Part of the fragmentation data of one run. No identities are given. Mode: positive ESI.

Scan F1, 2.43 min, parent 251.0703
msms <- data.frame(m_z = c(117.078, 123.152, 128.985, 167.144, 175.137, 179.038, 187.198, 188.965, 191.125, 193.153, 205.203, 207.127, 207.913, 209.135, 215.757, 219.084, 223.050, 233.183),
  I = c(242, 162, 102, 92, 393, 76, 85, 82, 339, 167, 95, 150, 78, 175, 110, 155, 229, 1000))

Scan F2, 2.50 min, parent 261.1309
msms <- data.frame(m_z = c(84.999, 155.175, 173.171, 175.227, 177.177, 179.093, 197.101, 201.132, 203.002, 210.140, 211.234, 215.040, 216.966, 217.931, 219.006, 229.078, 233.261, 244.090),
  I = c(252, 424, 340, 228, 179, 632, 267, 791, 237, 190, 165, 243, 299, 429, 436, 1000, 436, 415))

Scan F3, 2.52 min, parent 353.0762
msms <- data.frame(m_z = c(103.013, 128.953, 207.003, 236.162, 238.142, 249.194, 265.141, 277.189, 292.199, 293.203, 320.194, 353.076),
  I = c(363, 14, 1000, 15, 34, 63, 13, 11, 210, 36, 13, 656))

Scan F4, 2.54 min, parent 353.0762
msms <- data.frame(m_z = c(206.966, 209.072, 219.166, 236.177, 238.284, 265.159, 268.987, 270.010, 270.904, 277.285, 292.189, 293.138, 295.075, 308.299, 320.250, 321.164, 335.200, 336.164),
  I = c(1000, 34, 28, 112, 63, 101, 105, 113, 490, 29, 129, 78, 35, 30, 84, 54, 100, 32))

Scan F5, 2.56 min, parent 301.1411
msms <- data.frame(m_z = c(189.178, 199.029, 203.220, 218.171, 219.081, 225.131, 226.236, 241.111, 242.156, 243.022, 245.106, 255.173, 257.248, 265.011, 268.173, 269.189, 283.194, 284.209),
  I = c(35, 54, 128, 44, 230, 47, 40, 39, 46, 51, 282, 257, 174, 47, 38, 1000, 534, 418))

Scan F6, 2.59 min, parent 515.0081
msms <- data.frame(m_z = c(104.992, 186.995, 268.999),
  I = c(320, 1000, 529))

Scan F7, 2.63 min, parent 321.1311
msms <- data.frame(m_z = c(136.137, 185.987, 187.125, 195.206, 206.213, 233.013, 239.062, 260.136, 261.156, 263.233, 275.022, 277.114, 288.130, 289.098, 291.134, 302.361, 303.173, 321.128),
  I = c(65, 61, 299, 91, 56, 161, 451, 79, 99, 70, 68, 299, 72, 129, 57, 84, 396, 1000))

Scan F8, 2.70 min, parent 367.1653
msms <- data.frame(m_z = c(117.094, 175.121, 195.020, 209.138, 213.220, 233.227, 251.256, 252.211, 284.986, 307.230, 309.178, 321.257, 323.238, 331.328, 335.234, 348.332, 349.352, 350.316),
  I = c(171, 302, 135, 159, 143, 269, 182, 729, 1000, 359, 748, 182, 240, 375, 272, 211, 900, 231))

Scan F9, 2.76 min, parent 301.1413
msms <- data.frame(m_z = c(139.130, 171.028, 203.187, 217.161, 218.925, 241.036, 242.172, 243.240, 245.137, 253.318, 255.093, 257.141, 265.329, 269.194, 282.190, 283.146, 284.142, 284.978),
  I = c(62, 50, 449, 107, 46, 432, 113, 147, 253, 95, 410, 269, 60, 328, 178, 1000, 486, 89))

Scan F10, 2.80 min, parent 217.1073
msms <- data.frame(m_z = c(111.027, 129.011, 155.051, 173.066, 199.059, 200.237),
  I = c(106, 88, 888, 1000, 987, 18))

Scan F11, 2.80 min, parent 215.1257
msms <- data.frame(m_z = c(196.170, 197.173, 215.125),
  I = c(25, 8, 1000))

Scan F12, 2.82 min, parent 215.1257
msms <- data.frame(m_z = c(135.149, 141.057, 141.892, 143.076, 157.084, 159.107, 160.073, 160.966, 162.165, 169.139, 171.068, 179.090, 182.211, 183.027, 187.195, 197.150, 198.164, 198.827),
  I = c(40, 40, 22, 16, 27, 52, 10, 143, 201, 20, 40, 284, 38, 14, 100, 1000, 753, 18))

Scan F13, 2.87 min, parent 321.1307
msms <- data.frame(m_z = c(122.159, 175.155, 186.134, 186.971, 195.151, 239.018, 261.016, 262.978, 265.135, 272.258, 275.120, 277.256, 279.226, 285.270, 289.312, 293.243, 302.377, 303.215),
  I = c(151, 87, 104, 135, 316, 122, 115, 98, 82, 119, 202, 230, 98, 159, 183, 130, 681, 1000))

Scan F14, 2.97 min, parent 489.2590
msms <- data.frame(m_z = c(327.217, 367.289, 399.200, 401.336, 407.113, 413.290, 415.175, 428.837, 430.420, 431.377, 452.748, 453.451, 456.294, 457.359, 471.308, 472.287, 476.986, 480.836),
  I = c(518, 285, 377, 212, 336, 241, 701, 548, 291, 458, 260, 265, 417, 255, 1000, 391, 307, 451))

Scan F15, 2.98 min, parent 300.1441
msms <- data.frame(m_z = c(168.043, 199.192, 210.150, 211.265, 222.950, 226.184, 240.188, 241.225, 243.146, 244.203, 255.214, 256.209, 265.300, 271.162, 272.314, 281.315, 282.208, 283.083),
  I = c(44, 41, 171, 110, 44, 49, 66, 95, 47, 37, 71, 54, 63, 176, 87, 100, 332, 1000))

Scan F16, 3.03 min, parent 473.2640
msms <- data.frame(m_z = c(255.200, 383.278, 391.103, 395.374, 401.256, 412.960, 414.210, 415.232, 417.211, 427.335, 429.226, 437.130, 438.313, 440.325, 441.264, 454.433, 455.201, 456.330),
  I = c(146, 143, 84, 82, 323, 267, 297, 1000, 83, 89, 103, 189, 85, 91, 208, 172, 771, 169))

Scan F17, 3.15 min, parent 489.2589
msms <- data.frame(m_z = c(281.151, 295.215, 343.135, 391.148, 398.160, 415.147, 416.277, 429.148, 430.284, 431.302, 445.171, 453.395, 456.208, 457.231, 470.325, 471.277, 472.439, 480.558),
  I = c(70, 76, 69, 70, 67, 1000, 346, 118, 68, 180, 96, 110, 107, 104, 271, 584, 93, 125))

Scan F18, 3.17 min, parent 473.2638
msms <- data.frame(m_z = c(193.163, 273.184, 306.085, 353.109, 361.348, 391.358, 399.434, 409.259, 413.119, 415.055, 415.665, 429.142, 431.101, 437.273, 438.296, 454.739, 455.350, 460.275),
  I = c(172, 240, 174, 158, 289, 168, 254, 193, 264, 1000, 390, 485, 234, 339, 374, 605, 842, 164))

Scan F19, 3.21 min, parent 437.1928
msms <- data.frame(m_z = c(210.164, 228.201, 242.198, 339.022, 352.231, 375.359, 377.064, 379.048, 381.190, 391.330, 393.148, 401.285, 402.382, 405.253, 409.275, 418.249, 419.407, 420.289),
  I = c(89, 243, 177, 116, 367, 97, 284, 294, 314, 92, 94, 329, 136, 72, 112, 403, 1000, 624))

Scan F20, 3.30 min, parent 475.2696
msms <- data.frame(m_z = c(119.111, 303.065, 307.262, 325.160, 335.147, 351.215, 393.120, 415.121, 416.338, 417.409, 429.298, 430.376, 431.336, 439.224, 440.511, 456.474, 457.340, 466.343),
  I = c(80, 151, 66, 80, 56, 112, 78, 1000, 678, 60, 61, 98, 117, 70, 62, 244, 437, 53))

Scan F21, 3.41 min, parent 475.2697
msms <- data.frame(m_z = c(295.163, 303.147, 307.132, 320.955, 325.055, 351.308, 389.976, 415.242, 416.288, 417.209, 429.373, 430.233, 431.176, 439.323, 443.222, 447.531, 457.311, 458.451),
  I = c(43, 69, 62, 44, 85, 219, 59, 1000, 609, 132, 147, 63, 69, 62, 60, 57, 208, 90))

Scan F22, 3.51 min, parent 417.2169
msms <- data.frame(m_z = c(91.112, 119.058, 120.020, 121.033, 127.007, 127.998, 133.071, 134.054, 151.096, 248.077, 277.063, 278.163, 279.110, 280.108, 295.070, 296.096, 297.114, 398.385),
  I = c(32, 1000, 660, 53, 58, 34, 47, 29, 26, 21, 32, 46, 26, 17, 75, 146, 54, 21))

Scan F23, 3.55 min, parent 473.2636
msms <- data.frame(m_z = c(119.148, 241.304, 251.098, 262.168, 280.287, 365.340, 382.355, 412.875, 415.272, 425.333, 432.109, 437.439, 438.327, 440.309, 441.489, 446.845, 455.162, 456.244),
  I = c(78, 72, 48, 55, 50, 52, 142, 36, 1000, 250, 37, 85, 123, 109, 135, 50, 133, 176))

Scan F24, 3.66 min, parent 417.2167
msms <- data.frame(m_z = c(119.085, 120.089, 121.092, 149.049, 158.021, 174.885, 253.151),
  I = c(1000, 587, 68, 23, 22, 23, 24))

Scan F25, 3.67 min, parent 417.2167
msms <- data.frame(m_z = c(91.039, 92.031, 117.011, 119.044, 120.037, 126.986, 127.995, 133.076, 134.050, 151.141, 247.047, 248.033, 277.076, 278.041, 279.109, 280.188, 295.090, 296.073),
  I = c(32, 17, 17, 1000, 627, 70, 21, 54, 29, 15, 19, 20, 36, 57, 16, 24, 96, 194))

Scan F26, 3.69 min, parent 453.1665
msms <- data.frame(m_z = c(185.035, 210.081, 226.016, 227.227, 233.078, 243.220, 244.169, 259.117, 277.069, 319.144, 370.955, 393.080, 395.292, 396.206, 417.262, 434.389, 435.294, 436.371),
  I = c(41, 119, 53, 51, 48, 42, 79, 60, 39, 46, 45, 43, 411, 46, 65, 86, 1000, 112))

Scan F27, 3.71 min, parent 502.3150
msms <- data.frame(m_z = c(119.136, 280.296, 295.223, 368.164, 383.258, 412.341, 414.297, 415.154, 416.098, 417.386, 442.191, 443.243, 444.199, 457.421, 483.518, 484.287, 485.303, 493.484),
  I = c(27, 35, 32, 35, 28, 83, 20, 1000, 29, 23, 39, 29, 23, 20, 40, 96, 233, 32))

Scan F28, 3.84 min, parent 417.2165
msms <- data.frame(m_z = c(91.113, 92.110, 117.032, 119.038, 120.028, 126.968, 127.989, 132.993, 134.006, 151.013, 248.112, 260.085, 277.060, 278.057, 280.059, 295.074, 296.079, 398.137),
  I = c(36, 17, 21, 1000, 626, 74, 29, 56, 36, 18, 22, 21, 33, 58, 20, 98, 169, 21))

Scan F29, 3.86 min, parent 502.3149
msms <- data.frame(m_z = c(119.120, 264.288, 281.254, 295.080, 397.340, 412.424, 414.196, 415.189, 416.109, 429.449, 441.661, 442.307, 443.755, 465.437, 483.408, 484.365, 485.413, 493.074),
  I = c(50, 32, 28, 61, 59, 174, 27, 1000, 23, 23, 19, 20, 28, 24, 40, 100, 209, 18))

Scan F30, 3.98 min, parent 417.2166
msms <- data.frame(m_z = c(91.046, 117.110, 119.056, 120.060, 127.003, 128.008, 132.999, 134.033, 145.007, 151.024, 247.090, 248.072, 277.109, 278.077, 279.159, 280.120, 295.081, 296.091),
  I = c(35, 17, 1000, 613, 81, 25, 55, 26, 17, 19, 16, 27, 35, 55, 17, 23, 96, 171))

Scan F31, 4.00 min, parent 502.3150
msms <- data.frame(m_z = c(119.077, 264.281, 281.220, 295.203, 306.240, 366.314, 368.161, 397.112, 412.368, 415.198, 441.859, 444.248, 449.116, 466.338, 467.288, 484.320, 485.375, 493.830),
  I = c(12, 12, 29, 21, 11, 15, 31, 22, 27, 1000, 13, 27, 12, 13, 25, 75, 170, 14))

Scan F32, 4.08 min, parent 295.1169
msms <- data.frame(m_z = c(97.047, 99.131, 109.027, 127.027, 133.051, 145.022, 151.070, 228.998, 235.178, 247.145, 259.185, 277.070),
  I = c(212, 18, 36, 158, 1000, 123, 244, 49, 12, 40, 22, 902))

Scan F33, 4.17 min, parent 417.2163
msms <- data.frame(m_z = c(91.045, 117.070, 119.079, 120.040, 127.022, 128.012, 133.012, 134.021, 151.080, 247.060, 248.171, 277.209, 278.117, 279.111, 280.093, 295.101, 296.083, 398.266),
  I = c(43, 19, 1000, 597, 67, 24, 47, 28, 15, 18, 31, 32, 48, 13, 23, 104, 157, 16))

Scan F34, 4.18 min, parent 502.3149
msms <- data.frame(m_z = c(119.061, 256.055, 264.258, 281.081, 357.196, 396.166, 397.263, 414.325, 415.179, 416.172, 444.282, 452.365, 458.093, 482.164, 483.497, 484.298, 485.415, 493.777),
  I = c(35, 20, 22, 20, 24, 21, 36, 49, 1000, 41, 31, 17, 29, 27, 29, 104, 250, 100))

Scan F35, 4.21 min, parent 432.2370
msms <- data.frame(m_z = c(280.883, 295.132, 321.988, 378.421, 396.261, 414.394, 415.196),
  I = c(24, 10, 17, 12, 137, 184, 1000))

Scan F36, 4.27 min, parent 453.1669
msms <- data.frame(m_z = c(210.193, 227.268, 319.077, 363.415, 392.738, 393.384, 394.286, 395.196, 396.215, 397.245, 408.353, 412.139, 417.183, 418.326, 420.257, 434.241, 435.317, 436.455),
  I = c(119, 101, 109, 149, 99, 81, 61, 283, 1000, 73, 63, 74, 146, 59, 76, 300, 755, 156))

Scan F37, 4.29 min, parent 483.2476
msms <- data.frame(m_z = c(226.161, 252.163, 281.266, 295.182, 397.181, 407.379, 415.197, 423.169, 424.293, 425.383, 447.489, 451.423, 464.407, 465.359, 466.417),
  I = c(13, 11, 13, 23, 26, 31, 1000, 18, 51, 102, 11, 12, 19, 107, 23))

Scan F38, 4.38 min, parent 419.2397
msms <- data.frame(m_z = c(119.154, 120.042, 121.155, 127.140, 275.277, 280.205, 293.158, 297.144, 298.156, 299.240, 337.117, 359.305, 363.165, 373.435, 377.319, 383.367, 401.309, 402.360),
  I = c(1000, 810, 362, 318, 273, 132, 179, 249, 132, 216, 130, 138, 146, 134, 165, 266, 851, 214))

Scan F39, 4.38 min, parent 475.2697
msms <- data.frame(m_z = c(119.085, 136.101, 145.074, 167.077, 186.912, 193.241, 195.039, 207.007, 215.127, 303.117, 313.243, 341.080, 359.114, 360.716, 423.116, 439.344),
  I = c(437, 206, 251, 230, 267, 220, 1000, 432, 866, 483, 217, 341, 430, 228, 201, 250))

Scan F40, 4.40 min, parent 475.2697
msms <- data.frame(m_z = c(206.886, 215.123, 261.226, 303.032, 341.046, 355.092, 357.087, 415.075, 416.238, 417.238, 429.167, 430.210, 432.224, 438.491, 439.383, 456.320, 457.270, 458.248),
  I = c(78, 113, 93, 207, 305, 88, 84, 1000, 450, 135, 140, 231, 128, 83, 199, 269, 423, 87))

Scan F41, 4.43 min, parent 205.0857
msms <- data.frame(m_z = c(135.118, 173.885, 177.091, 183.809, 186.027, 187.112, 205.087),
  I = c(53, 49, 80, 52, 54, 77, 1000))

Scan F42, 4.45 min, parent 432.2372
msms <- data.frame(m_z = c(98.984, 133.086, 159.129, 216.746, 265.842, 348.140, 368.303, 378.287, 384.938, 396.298, 397.264, 405.123, 414.308),
  I = c(517, 312, 132, 125, 170, 136, 226, 194, 144, 1000, 153, 130, 520))

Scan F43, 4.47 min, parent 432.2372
msms <- data.frame(m_z = c(211.003, 270.243, 281.227, 318.936, 320.308, 320.977, 323.080, 368.735, 372.112, 375.171, 378.314, 387.213, 396.249, 397.220, 409.682, 414.324, 415.238, 419.699),
  I = c(27, 36, 35, 34, 66, 143, 31, 30, 36, 29, 72, 54, 752, 73, 27, 648, 1000, 39))

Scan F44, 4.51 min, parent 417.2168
msms <- data.frame(m_z = c(91.029, 117.002, 119.049, 120.026, 121.028, 126.982, 128.002, 133.017, 134.018, 248.038, 277.013, 278.044, 279.154, 280.192, 295.061, 296.033, 297.091, 399.264),
  I = c(35, 19, 1000, 650, 57, 71, 29, 53, 30, 21, 26, 52, 22, 28, 92, 155, 43, 22))

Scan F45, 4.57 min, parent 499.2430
msms <- data.frame(m_z = c(341.229, 364.232, 365.149, 377.329, 409.392, 414.304, 416.876, 426.143, 435.272, 439.201, 440.657, 441.293, 452.673, 463.328, 467.434, 480.552, 481.349, 482.283),
  I = c(80, 213, 542, 808, 490, 68, 90, 83, 126, 605, 187, 342, 71, 257, 770, 287, 1000, 455))

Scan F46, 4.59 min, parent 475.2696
msms <- data.frame(m_z = c(215.190, 277.172, 341.163, 355.183, 359.089, 385.259, 415.032, 416.160, 417.473, 429.342, 430.256, 438.650, 439.327, 443.432, 456.436, 457.404, 458.349, 475.271),
  I = c(388, 109, 319, 292, 167, 118, 1000, 385, 276, 736, 464, 128, 283, 180, 419, 910, 305, 326))

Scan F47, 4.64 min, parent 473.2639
msms <- data.frame(m_z = c(119.094, 329.185, 339.247, 359.293, 388.259, 400.701, 408.393, 412.254, 413.214, 414.464, 415.110, 427.311, 430.730, 437.380, 440.490, 441.465, 455.252, 456.236),
  I = c(80, 100, 249, 62, 68, 64, 134, 62, 85, 104, 123, 151, 75, 322, 92, 71, 1000, 103))

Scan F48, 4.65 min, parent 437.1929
msms <- data.frame(m_z = c(140.066, 210.155, 227.267, 228.214, 278.185, 303.165, 377.254, 378.768, 392.386, 395.294, 396.245, 401.349, 402.392, 404.355, 405.299, 418.241, 419.360, 420.329),
  I = c(90, 939, 216, 343, 41, 1000, 107, 64, 44, 62, 98, 46, 60, 52, 60, 138, 775, 404))

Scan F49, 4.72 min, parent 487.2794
msms <- data.frame(m_z = c(181.185, 251.277, 269.909, 355.237, 367.310, 381.876, 396.129, 397.285, 413.154, 425.367, 426.291, 427.435, 428.428, 429.264, 443.423, 451.307, 469.406, 470.370),
  I = c(59, 71, 77, 73, 76, 73, 126, 91, 120, 57, 319, 309, 1000, 648, 109, 185, 740, 84))

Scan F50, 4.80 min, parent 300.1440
msms <- data.frame(m_z = c(168.198, 186.212, 197.918, 198.990, 238.191, 240.067, 241.122, 242.236, 243.162, 244.071, 254.225, 264.242, 270.200, 271.338, 272.191, 281.334, 282.237, 283.301),
  I = c(76, 46, 60, 53, 46, 82, 103, 86, 111, 526, 111, 127, 43, 60, 73, 73, 1000, 281))

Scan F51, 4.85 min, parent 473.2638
msms <- data.frame(m_z = c(329.090, 330.230, 339.080, 357.309, 382.678, 400.295, 413.265, 414.816, 427.369, 432.117, 436.354, 437.404, 440.477, 441.398, 445.731, 454.339, 455.364, 456.230),
  I = c(167, 123, 108, 102, 154, 73, 179, 397, 235, 111, 67, 391, 114, 92, 74, 184, 1000, 210))

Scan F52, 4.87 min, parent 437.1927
msms <- data.frame(m_z = c(140.108, 210.149, 211.007, 227.202, 228.209, 303.090, 338.965, 377.272, 379.187, 392.397, 395.378, 401.415, 402.349, 404.299, 418.345, 419.357, 420.365, 437.198),
  I = c(24, 538, 17, 164, 201, 292, 17, 33, 23, 18, 37, 35, 74, 74, 81, 646, 288, 1000))

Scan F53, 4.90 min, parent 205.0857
msms <- data.frame(m_z = c(98.091, 159.107, 161.096, 162.099, 163.103, 176.114, 205.086),
  I = c(53, 56, 167, 473, 232, 117, 1000))

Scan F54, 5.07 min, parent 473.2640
msms <- data.frame(m_z = c(214.114, 357.223, 359.222, 377.373, 393.184, 412.221, 413.194, 414.502, 415.335, 427.286, 430.995, 437.371, 440.410, 441.294, 454.358, 455.305, 456.247, 463.888),
  I = c(69, 90, 102, 105, 99, 107, 271, 231, 261, 94, 134, 279, 205, 109, 287, 1000, 88, 69))

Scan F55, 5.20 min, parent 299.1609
msms <- data.frame(m_z = c(147.145, 181.136, 183.195, 187.062, 199.117, 203.195, 229.254, 238.848, 243.171, 253.288, 255.278, 257.041, 263.272, 269.108, 271.132, 280.306, 281.189, 282.214),
  I = c(29, 32, 30, 48, 83, 56, 31, 78, 53, 36, 30, 46, 46, 32, 1000, 45, 170, 47))

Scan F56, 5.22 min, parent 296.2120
msms <- data.frame(m_z = c(221.106, 222.132, 223.130, 254.193, 278.278, 279.144),
  I = c(42, 253, 512, 35, 166, 1000))

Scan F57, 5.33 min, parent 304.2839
msms <- data.frame(m_z = c(86.075, 118.089, 122.051, 256.254, 286.268, 287.206),
  I = c(34, 85, 1000, 205, 347, 236))

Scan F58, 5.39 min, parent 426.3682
msms <- data.frame(m_z = c(190.229, 236.143, 250.219, 280.086, 323.124, 350.265, 363.247, 366.178, 367.209, 368.273, 385.129, 390.198, 391.382, 392.299, 407.671, 408.418, 409.303, 410.243),
  I = c(10, 24, 16, 11, 11, 81, 11, 28, 14, 254, 13, 25, 27, 11, 35, 105, 1000, 12))

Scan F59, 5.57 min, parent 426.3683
msms <- data.frame(m_z = c(165.118, 196.167, 236.216, 243.980, 350.421, 365.386, 366.355, 368.275, 384.302, 385.144, 390.337, 391.278, 392.244, 407.308, 408.282, 409.269, 409.936, 417.299),
  I = c(23, 24, 33, 26, 122, 21, 73, 394, 30, 51, 54, 45, 23, 67, 193, 1000, 50, 33))

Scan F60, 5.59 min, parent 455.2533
msms <- data.frame(m_z = c(228.220, 299.819, 314.859, 327.132, 355.760, 356.897, 373.259, 395.234, 397.353, 413.152, 414.186, 419.344, 420.155, 422.438, 423.230, 436.209, 437.312, 438.328),
  I = c(149, 88, 66, 59, 182, 69, 61, 332, 335, 101, 76, 168, 81, 86, 151, 104, 1000, 115))

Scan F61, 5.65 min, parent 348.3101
msms <- data.frame(m_z = c(86.029, 122.092, 166.034, 198.184, 210.237, 212.125, 224.194, 226.176, 250.132, 256.231, 260.309, 268.329, 300.256, 304.318, 313.204, 329.219, 330.256, 331.227),
  I = c(79, 177, 273, 65, 51, 144, 61, 48, 57, 1000, 72, 78, 437, 51, 281, 108, 673, 966))

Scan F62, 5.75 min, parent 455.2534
msms <- data.frame(m_z = c(128.953, 133.084, 135.043, 186.059, 210.187, 226.181, 240.196, 240.906, 313.251, 339.159, 437.342),
  I = c(301, 376, 374, 642, 484, 905, 1000, 389, 304, 595, 543))

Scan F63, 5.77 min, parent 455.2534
msms <- data.frame(m_z = c(228.225, 320.915, 325.206, 353.437, 355.741, 367.174, 369.789, 373.193, 392.431, 395.352, 397.144, 411.020, 414.190, 419.303, 436.351, 437.277, 438.342, 446.905),
  I = c(270, 60, 82, 61, 424, 95, 68, 66, 64, 315, 647, 61, 106, 182, 226, 1000, 435, 59))

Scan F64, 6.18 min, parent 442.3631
msms <- data.frame(m_z = c(242.206, 254.256, 259.987, 280.274, 284.258, 348.335, 357.019, 366.351, 382.259, 384.215, 397.187, 398.260, 404.435, 410.272, 423.250, 424.244, 425.297, 440.154),
  I = c(258, 144, 112, 109, 106, 170, 515, 205, 350, 421, 202, 132, 99, 106, 619, 1000, 554, 102))

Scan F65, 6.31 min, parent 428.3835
msms <- data.frame(m_z = c(185.108, 186.145, 254.311, 269.303, 270.250, 296.248, 298.365, 315.191, 316.191, 318.743, 343.152, 352.404, 370.381, 383.344, 392.376, 409.328, 410.286, 411.320),
  I = c(180, 146, 92, 108, 341, 109, 99, 573, 1000, 124, 110, 101, 470, 99, 193, 184, 554, 424))

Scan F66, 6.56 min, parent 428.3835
msms <- data.frame(m_z = c(129.014, 166.072, 185.097, 186.122, 269.146, 270.161, 271.228, 297.057, 315.068, 316.212, 318.972, 368.240, 370.234, 383.244, 392.246, 409.370, 410.248, 411.403),
  I = c(139, 139, 562, 322, 247, 437, 147, 149, 319, 604, 325, 153, 739, 192, 426, 363, 1000, 515))

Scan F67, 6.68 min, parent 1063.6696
msms <- data.frame(m_z = c(104.107, 124.999, 184.073, 223.236, 258.109, 502.330, 520.339, 526.327, 544.339, 683.906, 702.344, 714.254, 762.256, 792.233),
  I = c(555, 21, 1000, 10, 23, 70, 366, 73, 368, 10, 12, 11, 10, 12))

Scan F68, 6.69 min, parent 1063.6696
msms <- data.frame(m_z = c(502.343, 520.338, 521.019, 526.343, 534.376, 542.371, 543.697, 544.336, 544.952, 558.386, 623.435, 647.435, 1004.681),
  I = c(147, 879, 15, 153, 58, 19, 69, 1000, 28, 63, 229, 257, 26))

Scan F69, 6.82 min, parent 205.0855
msms <- data.frame(m_z = c(204.093, 204.174, 205.054, 205.101, 205.121, 205.158, 205.195),
  I = c(61, 39, 27, 1000, 155, 255, 73))

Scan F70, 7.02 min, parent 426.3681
msms <- data.frame(m_z = c(210.145, 264.152, 326.820, 328.179, 350.200, 365.170, 366.352, 367.259, 368.209, 369.120, 380.261, 383.447, 390.379, 391.327, 407.290, 408.299, 409.281, 417.674),
  I = c(45, 22, 46, 24, 72, 34, 92, 39, 170, 21, 19, 18, 65, 26, 45, 292, 1000, 49))

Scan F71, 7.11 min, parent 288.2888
msms <- data.frame(m_z = c(85.122, 88.051, 106.064, 269.313, 270.277),
  I = c(26, 169, 1000, 11, 139))

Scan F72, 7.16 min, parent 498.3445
msms <- data.frame(m_z = c(124.968, 184.012, 185.038, 186.035, 479.276, 480.301),
  I = c(14, 782, 250, 79, 1000, 327))

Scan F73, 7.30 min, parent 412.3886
msms <- data.frame(m_z = c(95.084, 97.861, 99.043, 121.065, 122.068, 122.962, 133.065, 134.068, 165.091, 166.093, 186.095, 251.041, 271.153, 272.157, 301.138, 393.320, 393.384),
  I = c(474, 341, 586, 974, 638, 294, 837, 471, 760, 407, 320, 341, 366, 592, 352, 373, 1000))

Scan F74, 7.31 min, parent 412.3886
msms <- data.frame(m_z = c(124.990, 200.074, 216.081, 225.251, 251.219, 271.143, 272.124, 301.221, 325.202, 341.220, 352.263, 353.284, 354.371, 377.264, 380.393, 393.296, 394.431, 395.326),
  I = c(23, 23, 40, 25, 25, 768, 1000, 38, 30, 23, 216, 44, 61, 46, 42, 390, 247, 147))

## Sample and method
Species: Homo sapiens
Preparation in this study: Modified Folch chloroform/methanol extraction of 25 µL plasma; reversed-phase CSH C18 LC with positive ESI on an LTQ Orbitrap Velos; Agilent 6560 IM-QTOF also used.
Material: plasma
Method: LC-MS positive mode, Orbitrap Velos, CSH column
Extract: modified Folch chloroform/methanol
Study: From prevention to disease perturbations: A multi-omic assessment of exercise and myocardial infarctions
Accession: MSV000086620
